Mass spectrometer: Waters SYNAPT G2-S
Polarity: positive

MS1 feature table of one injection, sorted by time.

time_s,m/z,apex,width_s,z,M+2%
842,226.911,1.4e2,44,-,-
842,341.851,1.3e2,52,-,-
845,210.939,5.8e2,24,-,-
845,411.756,5.0e2,43,-,-
845,192.931,2.9e2,56,-,-
845,260.885,2.5e2,44,-,-
845,128.971,2.5e2,28,-,-
845,313.881,2.4e2,20,-,-
845,426.792,2.0e2,24,-,-
845,291.862,2.0e2,20,-,-
845,390.815,1.6e2,41,-,-
850,334.070,3.0e2,12,-,-
850,182.932,2.8e2,43,-,-
850,325.869,2.8e2,31,-,-
850,386.833,2.4e2,47,-,-
850,312.840,2.3e2,41,-,-
853,213.923,6.4e2,60,-,-
853,207.108,2.7e2,35,-,-
853,446.866,2.5e2,20,-,-
857,193.945,5.0e2,16,-,-
857,244.917,3.6e2,39,-,-
857,156.890,2.7e2,28,-,-
862,199.944,3.4e2,39,-,-
862,211.930,3.4e2,39,-,-
862,396.790,3.0e2,47,-,-
862,258.894,1.9e2,36,-,-
865,210.932,3.2e2,21,-,-
865,173.962,2.6e2,28,-,-
870,223.955,4.0e2,47,-,-
870,313.081,3.1e2,51,-,-
870,160.096,2.0e2,20,-,-
870,277.926,1.7e2,28,-,-
873,148.987,2.1e2,23,-,-
873,205.026,1.9e2,35,-,-
878,149.962,1.5e2,28,-,-
